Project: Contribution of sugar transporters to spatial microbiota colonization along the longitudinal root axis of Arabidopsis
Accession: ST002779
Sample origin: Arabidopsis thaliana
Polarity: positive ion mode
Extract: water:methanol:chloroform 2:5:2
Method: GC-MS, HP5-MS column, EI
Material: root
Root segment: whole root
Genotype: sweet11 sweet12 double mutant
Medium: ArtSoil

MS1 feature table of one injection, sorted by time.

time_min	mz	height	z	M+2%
21.05	299.0	3.1e3	1	25
21.10	221.1	9.3e3	-	-
21.10	295.1	6.0e3	1	25
21.10	222.0	2.6e3	-	-
21.10	223.0	1.8e3	-	-
21.11	369.1	3.3e3	-	-
21.11	132.0	3.0e3	-	-
21.11	97.0	5.6e3	-	-
21.11	154.1	1.7e3	-	-
21.12	201.1	9.0e3	1	-
21.12	341.2	8.2e3	1	-
21.12	117.0	6.3e3	-	-
21.12	129.0	6.0e3	-	-
21.12	357.3	5.5e3	1	-
21.12	213.1	5.2e3	1	-
21.12	145.0	4.0e3	-	-
21.12	95.1	4.0e3	-	-
21.12	98.0	3.6e3	-	-
21.12	159.0	3.3e3	-	-
21.12	91.0	3.2e3	-	-
21.12	84.0	2.8e3	-	-
21.12	112.1	2.8e3	-	-
21.12	157.0	2.6e3	-	-
21.12	246.1	2.4e3	-	-
21.12	325.2	2.1e3	1	-
21.12	266.1	2.0e3	-	-
21.12	137.0	1.8e3	-	-
21.12	215.1	1.7e3	-	-
21.12	171.0	1.7e3	-	-
21.12	497.4	1.7e3	-	-
21.12	170.1	1.6e3	-	-
21.12	111.1	5.2e3	-	-
21.12	247.1	4.9e3	1	-
21.12	83.1	4.7e3	-	-
21.12	143.0	3.1e3	-	-
21.12	109.0	2.9e3	-	-
21.12	113.0	2.8e3	-	-
21.12	139.1	2.6e3	-	-
21.12	123.0	2.6e3	-	-
21.12	229.1	2.2e3	-	-
21.12	156.0	1.9e3	-	-
21.12	231.1	1.8e3	-	-
21.12	172.0	1.8e3	-	-
21.12	228.1	1.6e3	-	-
21.12	82.0	2.2e3	-	-
21.12	99.0	2.1e3	-	-
21.12	215.0	1.6e3	-	-
21.12	185.0	1.5e3	-	-
21.19	203.0	1.5e3	-	-
21.19	84.0	3.6e3	-	-
21.19	215.1	2.4e3	-	-
21.19	266.1	2.3e3	-	-
21.19	210.1	1.9e3	-	-
21.19	341.2	1.0e4	1	-
21.19	111.1	8.4e3	-	-
21.19	117.0	7.7e3	-	-
21.19	97.0	6.9e3	-	-
21.19	213.1	5.9e3	1	-
21.19	247.1	5.8e3	1	-
21.19	159.0	5.7e3	1	-
21.19	145.1	5.6e3	-	-
21.19	95.0	4.7e3	-	-
21.19	139.1	4.4e3	-	-
21.19	112.1	4.4e3	-	-
21.19	143.0	4.2e3	1	-
21.19	231.1	4.1e3	-	-
21.19	246.1	4.1e3	-	-
21.19	169.1	4.1e3	-	-
21.19	113.0	4.0e3	-	-
21.19	172.0	3.1e3	-	-
21.19	157.0	2.9e3	-	-
21.19	123.1	2.6e3	-	-
21.19	171.0	2.3e3	-	-
21.19	72.0	2.1e3	-	-
21.19	356.2	1.6e3	-	-
21.19	138.0	1.5e3	-	-
21.20	201.1	1.2e4	1	-
21.20	129.0	7.9e3	-	-
21.20	357.3	7.9e3	1	10
21.20	71.1	7.2e3	-	-
21.20	83.1	6.9e3	-	-
21.20	85.1	5.5e3	-	-
21.20	98.1	4.7e3	-	-
21.20	70.1	4.3e3	-	-
21.20	229.1	3.7e3	-	-
21.20	109.0	3.2e3	-	-
21.20	173.1	3.1e3	-	-
21.20	228.1	2.9e3	-	-
21.20	82.0	2.9e3	-	-
21.20	497.4	2.7e3	1	-
21.20	170.1	2.6e3	-	-
21.20	125.1	2.2e3	-	-
21.20	325.2	2.8e3	1	-
21.20	154.0	2.0e3	-	-
21.21	132.0	4.7e3	-	-
21.21	67.0	2.7e3	-	-
21.21	268.2	5.1e3	-	-
21.21	156.0	3.5e3	-	-
21.21	99.1	3.1e3	-	-
21.21	395.3	2.2e3	1	19
21.21	110.0	2.0e3	-	-
21.22	185.1	7.1e3	1	13
21.22	324.2	3.1e3	-	-
21.22	414.3	2.1e3	-	-
21.22	137.1	1.7e3	-	-
21.38	97.1	2.4e3	-	-
21.40	129.0	6.8e3	-	-
21.40	119.0	5.5e3	1	-
21.40	361.2	3.5e3	-	-
21.40	159.0	2.8e3	-	-
21.40	243.0	2.3e3	-	-
21.40	138.0	1.6e3	-	-
21.40	179.0	6.5e3	1	-
21.40	331.1	4.6e3	-	-
21.40	137.0	4.0e3	-	-
21.40	233.1	3.3e3	-	-
21.40	319.1	3.3e3	-	-
21.40	173.0	2.3e3	-	-
21.40	305.1	2.2e3	-	-
21.40	332.1	2.2e3	-	-
21.40	203.1	2.0e3	-	-
21.40	231.0	1.9e3	-	-
21.40	157.0	1.8e3	-	-
21.40	139.0	1.7e3	-	-
21.40	189.0	4.0e3	-	-
21.40	169.0	2.6e3	-	-
21.40	220.0	1.8e3	-	-
21.40	263.1	1.8e3	-	-
21.40	229.0	1.6e3	-	-
21.40	333.1	1.6e3	-	-
21.46	161.0	2.5e3	-	-
21.47	193.0	8.4e3	1	-
21.47	117.0	6.4e3	-	-
21.47	249.0	6.0e3	1	-
21.47	414.0	4.4e3	-	-
21.47	473.0	4.3e3	-	-
21.47	477.0	4.1e3	1	23
21.47	382.9	2.7e3	1	-
21.47	155.0	2.5e3	-	-
21.47	203.0	2.2e3	-	-
21.47	445.0	2.0e3	1	-
21.47	155.9	2.0e3	-	-
21.47	293.0	2.0e3	-	-
21.47	518.9	1.6e3	-	-
21.47	211.0	1.6e3	-	-
21.47	131.0	1.4e4	-	-
21.47	145.1	1.3e4	-	-
21.47	475.0	1.3e4	1	-
21.47	417.0	1.3e4	1	17
21.47	489.1	1.2e4	1	-
21.47	280.1	9.6e3	-	-
21.47	413.1	9.5e3	-	-
21.47	206.1	9.0e3	-	-
21.47	326.0	8.4e3	-	-
21.47	385.0	5.6e3	1	-
21.47	251.0	5.5e3	1	-
21.47	579.2	5.0e3	1	23
21.47	192.0	4.6e3	-	-
21.47	533.0	4.5e3	1	-
21.47	285.0	4.4e3	1	-
21.47	491.0	4.3e3	1	15
21.47	87.0	4.0e3	-	-
21.47	427.1	3.6e3	-	-
21.47	235.0	3.6e3	-	-
21.47	383.0	3.0e3	1	-
21.47	132.0	3.0e3	-	-
21.47	225.0	2.9e3	-	-
21.47	263.0	2.8e3	1	-
21.47	386.9	2.8e3	1	-
21.47	345.0	2.6e3	-	-
21.47	474.0	2.6e3	-	-
21.47	549.0	2.6e3	1	-
21.47	397.0	2.4e3	-	-
21.47	405.0	2.3e3	-	-
21.47	457.0	1.8e3	-	-
21.47	595.0	1.8e3	1	-
21.47	461.0	1.3e4	1	30
21.47	577.2	1.1e4	1	-
21.47	459.0	8.0e3	1	-
21.47	353.0	8.0e3	-	-
21.47	535.0	7.2e3	1	-
21.47	219.1	6.5e3	-	-
21.47	487.1	5.4e3	1	-
21.47	443.1	5.0e3	1	-
21.47	323.0	4.3e3	1	-
21.47	163.0	4.2e3	-	-
21.47	563.1	3.9e3	-	-
21.47	537.0	2.9e3	1	14
21.47	564.1	2.3e3	-	-
21.47	310.9	2.2e3	-	-
21.48	299.0	3.3e3	-	-
21.48	561.1	1.8e3	-	-
21.48	236.9	1.6e3	-	-
21.61	297.1	2.9e3	1	-
21.61	137.0	2.9e3	-	-
21.61	239.0	2.8e3	1	-
21.61	206.1	3.6e3	-	-
21.61	257.0	1.6e3	-	-
21.61	205.1	9.2e3	-	-
21.61	203.0	1.7e3	-	-
21.61	159.0	1.7e3	-	-
21.62	197.0	2.8e3	1	-
21.62	157.0	1.8e3	-	-
21.62	245.0	1.6e3	-	-
21.62	129.0	9.5e3	-	-
21.62	433.2	5.5e3	1	24
21.62	169.1	2.7e3	-	-
21.62	199.0	1.7e3	-	-
21.63	218.1	7.9e3	-	-
21.63	318.1	6.8e3	-	-
21.63	289.1	5.0e3	1	-
21.63	305.1	4.9e3	1	22
21.63	219.1	3.7e3	-	-
21.63	319.1	3.6e3	-	-
21.63	230.1	2.9e3	-	-
21.63	231.1	2.7e3	-	-
21.63	243.0	2.1e3	-	-
21.63	143.0	2.1e3	-	-
21.63	320.1	1.9e3	-	-
21.63	291.1	1.6e3	-	-
21.63	232.0	1.5e3	-	-
21.63	293.1	2.5e3	1	-
21.63	233.0	2.2e3	-	-
21.63	271.0	1.8e3	-	-
21.63	343.1	2.7e3	-	-
21.83	222.0	2.3e3	-	-
21.83	296.0	1.6e3	-	-
21.83	221.0	8.6e3	-	-
21.83	369.1	3.0e3	1	-
21.83	223.0	1.8e3	-	-
21.84	295.1	4.4e3	-	-
21.94	72.1	2.3e3	-	-
21.94	156.0	1.6e3	-	-
21.94	227.0	1.6e3	-	-
21.95	309.1	1.0e4	1	15
21.95	117.0	9.2e3	-	-
21.95	331.1	8.7e3	-	-
21.95	232.1	6.7e3	-	-
21.95	229.1	6.4e3	-	-
21.95	157.0	5.3e3	-	-
21.95	294.1	4.6e3	-	-
21.95	235.1	4.3e3	-	-
21.95	236.1	4.2e3	-	-
21.95	230.1	3.6e3	-	-
21.95	332.1	3.5e3	-	-
21.95	257.0	3.3e3	-	-
21.95	89.0	3.0e3	-	-
21.95	252.1	2.9e3	-	-
21.95	233.0	2.8e3	-	-
21.95	237.1	2.4e3	-	-
21.95	109.0	2.4e3	-	-
21.95	234.0	2.3e3	-	-
21.95	289.0	1.9e3	1	-
21.95	190.0	1.8e3	-	-
21.95	183.0	1.5e3	-	-
21.95	319.1	7.0e3	1	23
21.95	189.0	6.7e3	-	-
21.95	231.1	5.6e3	-	-
21.95	293.1	5.2e3	-	-
21.95	305.1	4.6e3	-	-
21.95	203.1	4.3e3	-	-
21.95	155.0	4.3e3	-	-
21.95	143.0	3.9e3	-	-
21.95	241.0	3.2e3	-	-
21.95	101.0	2.8e3	-	-
21.95	161.0	2.6e3	-	-
21.95	116.0	2.4e3	-	-
21.95	333.1	2.4e3	1	24
21.95	259.1	2.3e3	1	-
21.95	251.0	2.1e3	-	-
21.95	247.1	2.1e3	1	-
21.95	345.1	1.8e3	-	-
21.95	317.1	1.8e3	-	-
21.95	162.0	1.8e3	-	-
21.95	291.1	1.7e3	-	-
21.95	323.1	1.7e3	-	-
21.95	199.0	1.6e3	-	-
21.95	130.0	4.3e3	-	-
21.95	295.1	2.2e3	-	-
21.95	306.1	1.7e3	-	-
21.95	159.0	1.7e3	-	-
21.95	215.0	1.5e3	-	-
21.99	305.1	5.6e3	-	-
21.99	319.1	4.4e3	-	-
21.99	293.1	3.5e3	-	-
21.99	306.1	2.9e3	-	-
21.99	230.1	6.3e3	-	-
21.99	291.1	1.9e3	-	-
21.99	435.2	1.7e3	1	-
21.99	307.1	1.6e3	-	-
21.99	523.2	1.6e3	1	-
22.00	433.2	5.4e3	1	-
22.00	318.1	5.3e3	-	-
22.00	320.1	1.9e3	-	-
22.00	344.0	1.6e3	-	-
22.14	156.0	1.9e3	-	-
22.14	245.1	1.8e3	-	-
22.15	361.2	9.8e3	1	19
22.15	271.1	4.5e3	1	23
22.15	243.1	4.0e3	-	-
22.15	450.2	3.5e3	-	-
22.15	161.0	2.5e3	-	-
22.15	451.2	1.9e3	-	-
22.15	319.1	1.9e3	-	-
22.15	244.0	1.7e3	-	-
22.15	117.0	6.6e3	-	-
22.15	249.0	4.8e3	-	-
22.15	87.0	3.1e3	-	-
22.15	203.0	2.7e3	-	-
22.15	165.0	2.4e3	-	-
22.15	263.0	1.9e3	-	-
22.15	293.0	1.7e3	-	-
22.15	236.1	1.5e3	-	-
22.15	205.0	1.5e4	-	-
22.15	339.0	1.5e4	1	-
22.15	145.1	9.6e3	-	-
22.15	280.1	8.3e3	-	-
22.15	193.0	7.4e3	-	-
22.15	413.1	7.1e3	1	-
22.15	266.0	6.0e3	-	-
22.15	192.0	5.3e3	-	-
22.15	459.0	5.0e3	-	-
22.15	235.0	4.2e3	-	-
22.15	323.0	3.7e3	-	-
22.15	132.0	3.1e3	-	-
22.15	194.0	2.6e3	-	-
22.15	460.0	2.5e3	-	-
22.15	345.0	2.2e3	-	-
22.15	382.9	2.0e3	1	-
22.15	373.0	1.8e3	1	-
22.15	177.9	1.8e3	-	-
22.15	250.0	1.7e3	-	-
22.15	324.0	1.6e3	-	-
22.16	399.0	1.2e4	-	-
22.16	461.0	9.2e3	1	30
22.16	489.1	9.1e3	1	-
22.16	577.2	8.9e3	-	-
22.16	475.0	8.7e3	1	-
22.16	206.0	7.8e3	-	-
22.16	219.1	6.6e3	-	-
22.16	251.0	5.5e3	1	-
22.16	400.0	5.2e3	-	-
22.16	535.0	5.2e3	1	-
22.16	487.1	3.7e3	-	-
22.16	384.9	3.7e3	1	-
22.16	473.0	3.4e3	-	-
22.16	477.0	3.3e3	1	23
22.16	533.0	2.3e3	-	-
22.16	311.0	2.1e3	-	-
22.16	549.1	2.0e3	1	-
22.16	537.0	2.0e3	1	19
22.16	444.1	1.9e3	-	-
22.16	474.0	1.8e3	-	-
22.16	386.9	1.8e3	1	-
22.16	396.9	1.8e3	-	-
22.16	117.9	1.7e3	-	-
22.16	353.1	6.5e3	-	-
22.16	578.2	5.4e3	-	-
22.16	579.2	4.3e3	1	24
22.16	443.1	3.8e3	-	-
22.16	163.0	3.5e3	-	-
22.16	563.1	3.1e3	1	-
22.16	491.1	3.0e3	1	14
22.16	427.1	2.6e3	-	-
22.16	225.0	2.4e3	-	-
22.16	488.1	2.2e3	-	-
22.16	285.0	3.2e3	1	11
22.16	405.0	2.3e3	-	-
22.17	156.1	1.9e3	-	-
22.18	211.0	1.6e3	-	-
22.18	236.0	1.6e3	-	-
22.19	169.0	5.3e3	-	-
22.19	315.1	4.8e3	1	23
22.19	299.0	3.1e3	-	-
22.19	231.0	1.8e3	-	-
22.19	230.0	3.2e3	-	-
22.19	258.0	1.6e3	-	-
22.19	125.1	2.4e3	-	-
22.32	467.4	1.7e3	1	-
22.39	315.1	2.3e3	-	-
22.53	455.3	1.6e3	1	-
22.55	222.0	2.3e3	-	-
22.56	295.1	3.6e3	1	-
22.56	369.1	2.0e3	-	-
22.58	156.1	2.1e3	-	-
22.67	236.0	1.6e3	-	-
22.68	134.0	4.2e3	-	-
22.68	119.0	5.8e3	-	-
22.69	111.0	2.2e3	-	-
22.74	229.0	1.6e3	-	-
22.75	361.1	6.8e3	1	22
22.75	169.0	3.6e3	-	-
22.75	243.0	3.0e3	-	-
22.75	264.0	3.8e3	-	-
22.75	271.0	2.6e3	-	-
22.75	305.1	1.8e3	1	-
22.88	279.1	9.7e3	-	-
22.88	339.0	7.2e3	1	-
22.88	206.1	4.6e3	-	-
22.88	219.1	4.4e3	-	-
